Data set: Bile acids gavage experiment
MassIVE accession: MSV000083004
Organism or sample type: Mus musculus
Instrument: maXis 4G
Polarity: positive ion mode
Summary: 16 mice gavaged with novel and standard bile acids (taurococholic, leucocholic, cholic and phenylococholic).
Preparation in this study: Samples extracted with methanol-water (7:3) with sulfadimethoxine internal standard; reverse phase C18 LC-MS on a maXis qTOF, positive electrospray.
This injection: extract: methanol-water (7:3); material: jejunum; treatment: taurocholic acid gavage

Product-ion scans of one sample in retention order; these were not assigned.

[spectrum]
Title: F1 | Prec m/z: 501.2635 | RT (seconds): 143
# Ion m/z,relative abundance
274.137,18.0
228.136,11.2
226.122,16.6
217.117,28.4
201.128,10.0
188.111,16.2
188.068,10.8
187.109,100.0
187.071,9.7
186.096,8.5
185.127,9.0
185.094,13.9
181.067,9.4
171.152,10.6
157.098,37.9
155.082,9.2
129.107,13.1
110.076,9.3

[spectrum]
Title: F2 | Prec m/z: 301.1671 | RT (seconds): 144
# Ion m/z,relative abundance
272.174,16.8
255.143,14.6
245.114,29.4
229.153,100.0
201.122,12.4
187.106,16.8
185.162,13.7
181.099,14.4
175.121,42.8
156.074,18.2
152.058,31.7
141.105,37.5
136.064,29.2
129.104,23.8
116.075,29.7
102.059,15.9
86.102,29.5
84.088,16.1

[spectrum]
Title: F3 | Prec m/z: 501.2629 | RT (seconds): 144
# Ion m/z,relative abundance
300.152,20.5
274.139,21.4
244.091,32.3
217.117,95.2
203.100,16.4
201.126,20.6
201.087,33.8
199.107,38.4
197.128,16.5
196.062,19.1
187.108,100.0
187.085,22.3
185.095,27.8
169.100,16.7
157.102,18.3
146.064,16.6
110.077,18.2
102.056,20.6

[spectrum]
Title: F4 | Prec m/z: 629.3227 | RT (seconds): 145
# Ion m/z,relative abundance
413.212,25.9
396.184,14.0
385.213,10.6
368.189,18.0
342.176,19.8
314.148,14.8
297.152,17.7
297.120,22.1
288.153,11.7
271.138,10.5
269.124,9.8
243.108,30.2
218.121,15.0
217.117,100.0
172.073,20.3
171.114,17.8
143.119,24.2
136.066,19.2

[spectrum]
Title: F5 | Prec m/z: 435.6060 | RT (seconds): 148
# Ion m/z,relative abundance
332.077,12.0
294.146,27.3
277.114,8.0
216.088,15.8
203.105,5.9
201.125,6.8
192.075,11.0
159.114,5.5
153.059,5.6
152.060,99.0
147.079,54.2
137.066,8.1
136.065,100.0
130.053,19.1
129.105,5.7
121.088,5.7
120.084,43.8
112.055,31.4

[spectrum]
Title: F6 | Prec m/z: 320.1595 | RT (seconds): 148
# Ion m/z,relative abundance
255.139,6.3
213.096,19.7
212.100,6.9
195.088,19.7
187.146,33.0
167.096,9.6
157.079,10.6
156.079,100.0
150.058,10.0
143.127,8.5
142.126,8.8
141.069,8.1
136.070,7.8
129.108,12.3
116.072,7.5
110.075,46.4
104.056,10.2
86.100,10.5

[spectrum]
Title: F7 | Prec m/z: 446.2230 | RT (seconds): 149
# Ion m/z,relative abundance
229.115,8.0
216.090,12.9
201.124,19.7
187.106,8.9
183.112,9.9
173.130,7.2
155.084,5.5
152.058,57.4
143.121,13.4
137.067,10.9
136.065,100.0
135.031,7.3
129.106,4.8
129.071,5.3
116.075,12.1
101.076,5.0
86.102,5.9
84.051,6.7

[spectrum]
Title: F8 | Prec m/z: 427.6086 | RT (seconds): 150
# Ion m/z,relative abundance
332.073,7.2
246.147,6.8
244.127,17.0
231.093,5.6
216.091,17.1
196.060,6.4
187.109,5.3
181.101,5.0
173.130,7.7
157.135,5.2
147.079,12.1
137.066,6.7
136.065,100.0
129.106,7.4
127.091,4.9
116.074,5.2
112.054,19.5
110.075,8.7

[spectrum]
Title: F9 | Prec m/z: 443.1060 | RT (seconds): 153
# Ion m/z,relative abundance
231.098,21.4
230.112,19.8
226.120,19.5
221.128,14.1
217.121,14.8
216.089,18.3
215.139,17.5
213.087,13.3
203.103,23.6
197.129,27.2
187.146,15.3
185.091,10.7
169.134,15.9
152.058,100.0
136.064,74.1
129.106,10.9
116.076,15.5
86.101,13.9

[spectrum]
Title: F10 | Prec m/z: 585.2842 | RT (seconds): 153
# Ion m/z,relative abundance
528.265,9.1
438.235,12.7
431.209,8.4
351.203,13.7
330.125,10.2
323.207,32.1
259.091,10.1
253.135,13.5
252.133,71.3
241.081,9.9
213.088,8.9
197.129,10.3
187.107,10.5
169.137,15.0
156.085,7.6
155.083,100.0
136.063,10.2
127.090,45.4

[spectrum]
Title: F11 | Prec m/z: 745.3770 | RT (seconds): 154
# Ion m/z,relative abundance
745.383,100.0
501.226,6.1
488.276,6.4
400.221,3.1
360.140,4.6
329.143,5.8
314.181,3.8
287.134,4.5
259.105,2.7
258.106,6.7
245.115,13.9
244.090,2.6
216.093,6.6
201.088,3.1
187.109,4.6
185.132,3.3
175.120,13.0
136.064,6.1

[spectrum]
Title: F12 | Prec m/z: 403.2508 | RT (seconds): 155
# Ion m/z,relative abundance
215.140,17.2
213.160,13.1
201.087,21.4
197.129,16.1
196.064,11.1
191.104,68.5
187.146,15.8
187.073,10.9
185.167,97.4
173.094,28.6
155.087,12.8
143.119,18.7
141.068,12.5
129.104,15.9
115.092,12.5
102.060,26.8
86.102,100.0
84.049,13.3

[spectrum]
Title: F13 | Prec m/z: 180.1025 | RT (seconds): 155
# Ion m/z,relative abundance
121.090,5.3
121.068,3.4
120.085,59.3
105.033,3.1
104.061,11.5
103.058,100.0
102.050,6.0
93.074,5.4
91.058,16.7
77.043,4.0

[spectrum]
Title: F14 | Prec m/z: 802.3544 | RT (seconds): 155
# Ion m/z,relative abundance
802.357,100.0
669.318,24.3
622.033,53.7
568.269,26.8
477.190,50.9
459.180,31.9
455.233,23.6
454.227,72.3
442.155,18.0
349.137,18.6
343.193,18.1
327.173,16.6
326.167,44.7
244.093,15.2
243.109,25.6
213.087,30.6
180.101,17.5
86.102,17.1

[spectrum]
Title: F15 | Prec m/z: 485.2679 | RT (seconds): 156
# Ion m/z,relative abundance
311.115,11.8
257.129,17.4
240.098,22.9
239.111,36.6
230.157,13.4
229.154,100.0
227.102,18.0
211.120,39.4
195.076,13.1
183.147,13.5
173.093,22.0
146.094,46.9
130.056,11.5
129.068,35.5
128.084,40.4
110.075,65.8
101.074,15.6
86.103,11.6

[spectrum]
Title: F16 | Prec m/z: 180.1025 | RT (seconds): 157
# Ion m/z,relative abundance
139.086,3.1
121.089,3.5
120.083,30.3
119.075,5.2
118.068,3.6
104.064,8.0
103.058,100.0
102.050,4.5
93.075,3.9
91.057,16.1
84.086,4.8
77.045,9.9

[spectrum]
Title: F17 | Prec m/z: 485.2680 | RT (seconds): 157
# Ion m/z,relative abundance
267.096,30.6
246.145,18.4
240.099,14.0
239.113,31.6
229.154,54.6
217.117,12.9
212.103,14.2
211.120,26.5
197.093,18.1
187.109,100.0
185.125,19.8
157.136,27.1
156.079,13.0
146.094,20.3
129.069,22.2
128.084,13.4
110.074,30.1
101.074,15.4

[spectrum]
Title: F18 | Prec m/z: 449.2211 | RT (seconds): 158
# Ion m/z,relative abundance
243.134,100.0
231.098,28.9
213.088,29.2
203.104,38.7
197.128,54.4
189.086,26.0
173.129,36.8
171.077,87.3
161.093,58.4
159.115,36.2
152.059,33.8
147.077,37.7
143.084,37.8
136.080,30.6
132.104,35.2
130.054,32.7
116.074,73.9
102.058,35.6

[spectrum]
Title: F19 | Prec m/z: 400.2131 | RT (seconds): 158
# Ion m/z,relative abundance
213.088,31.5
196.062,85.1
195.076,29.9
187.144,19.8
187.109,54.9
186.124,17.7
185.164,16.7
173.092,15.6
171.077,31.5
155.084,16.5
147.111,14.7
143.119,100.0
141.102,19.1
129.104,34.2
116.073,32.6
110.073,14.0
102.059,16.7
86.101,41.1

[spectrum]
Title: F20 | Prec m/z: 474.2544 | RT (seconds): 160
# Ion m/z,relative abundance
345.128,78.1
245.112,72.4
203.103,48.5
201.124,100.0
200.138,71.3
197.126,44.6
187.108,68.0
183.150,51.7
183.114,76.1
173.130,71.8
171.114,60.0
169.136,56.9
169.099,72.9
159.077,48.5
155.081,57.0
147.115,44.9
147.078,65.4
143.122,67.4

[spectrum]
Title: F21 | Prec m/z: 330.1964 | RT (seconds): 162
# Ion m/z,relative abundance
312.188,15.6
294.181,8.1
255.146,14.5
229.155,17.7
221.104,8.1
215.137,13.8
195.113,9.0
187.112,8.8
187.086,12.4
169.136,10.3
159.093,7.5
156.079,100.0
129.106,15.6
126.059,16.3
120.083,26.4
110.075,38.0
98.063,11.9
86.102,11.9

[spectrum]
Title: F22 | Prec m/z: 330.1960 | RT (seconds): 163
# Ion m/z,relative abundance
312.190,15.9
294.180,13.1
255.144,11.3
230.130,7.0
229.155,16.6
215.138,10.9
195.115,17.8
187.145,10.4
187.087,14.6
169.136,11.1
159.092,8.0
156.079,100.0
147.114,8.6
126.058,8.2
120.085,12.5
110.075,34.9
98.064,10.2
86.101,10.6

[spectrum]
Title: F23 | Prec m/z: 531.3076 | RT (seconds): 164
# Ion m/z,relative abundance
314.206,12.8
296.197,53.5
286.176,15.3
219.117,12.7
218.115,100.0
217.118,12.5
215.140,27.4
201.124,67.1
201.088,46.0
197.128,12.3
187.144,24.4
187.108,19.9
183.114,61.3
173.130,33.8
173.094,11.6
147.079,86.3
130.053,30.7
86.101,23.7

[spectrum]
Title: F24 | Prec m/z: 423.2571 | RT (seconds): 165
# Ion m/z,relative abundance
310.175,20.9
214.127,11.0
213.123,100.0
212.105,6.7
211.145,10.7
195.113,8.2
183.150,16.8
167.120,5.2
167.085,5.1
166.090,5.2
136.078,27.1
126.058,13.4
120.084,14.2
116.073,14.9
102.060,4.0
98.065,9.2
86.102,6.5
84.051,3.5

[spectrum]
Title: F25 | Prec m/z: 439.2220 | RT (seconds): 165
# Ion m/z,relative abundance
396.152,24.3
356.142,40.6
354.168,31.8
267.108,30.1
227.103,29.5
217.116,20.8
215.138,100.0
211.143,78.5
199.109,35.6
197.130,23.6
183.149,85.6
171.114,52.3
169.135,19.8
156.079,22.7
143.119,66.3
136.079,24.6
129.105,26.9
110.074,62.4

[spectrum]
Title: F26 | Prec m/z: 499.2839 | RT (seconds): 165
# Ion m/z,relative abundance
284.159,15.7
270.179,23.0
230.116,38.5
214.119,49.2
213.087,55.5
212.103,19.7
202.081,21.5
196.061,65.6
195.077,35.4
186.124,20.2
185.164,17.1
185.092,16.3
183.151,27.2
171.113,100.0
171.078,20.8
169.099,29.5
143.121,94.3
116.075,35.6

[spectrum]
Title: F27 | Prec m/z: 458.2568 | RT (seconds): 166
# Ion m/z,relative abundance
245.112,11.7
229.155,33.3
229.090,7.9
215.139,18.2
212.063,8.5
203.104,20.3
201.123,9.6
199.108,7.9
197.129,10.7
188.112,8.2
187.145,10.4
187.108,100.0
184.073,11.1
173.132,9.1
171.115,22.2
143.120,36.3
102.059,8.8
86.102,8.3

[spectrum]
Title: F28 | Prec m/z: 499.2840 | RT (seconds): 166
# Ion m/z,relative abundance
230.113,37.9
215.137,19.1
214.118,32.3
213.086,42.5
203.101,18.8
196.060,68.3
195.078,30.9
187.109,28.6
186.125,24.6
185.165,25.8
171.114,94.3
171.079,20.8
169.098,26.1
155.085,24.4
143.121,100.0
129.107,16.1
127.090,16.8
116.074,17.3

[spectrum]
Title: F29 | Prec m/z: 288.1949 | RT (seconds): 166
# Ion m/z,relative abundance
213.122,8.4
198.074,8.7
175.118,39.5
158.092,17.1
156.074,12.8
143.120,100.0
143.092,11.5
130.096,14.1
129.103,18.9
124.094,8.3
119.097,8.4
116.074,20.3
115.090,10.6
110.074,23.6
103.060,16.9
99.059,13.8
86.102,97.6
84.084,28.6

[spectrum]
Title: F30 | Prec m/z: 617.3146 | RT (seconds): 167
# Ion m/z,relative abundance
617.312,48.1
382.208,15.7
358.121,43.5
286.176,14.4
268.166,20.8
260.196,35.0
245.077,45.2
243.098,39.3
227.104,13.7
217.120,100.0
216.100,16.5
201.122,20.4
197.130,12.5
187.072,11.9
185.128,20.3
157.136,21.8
147.116,34.5
129.104,19.4
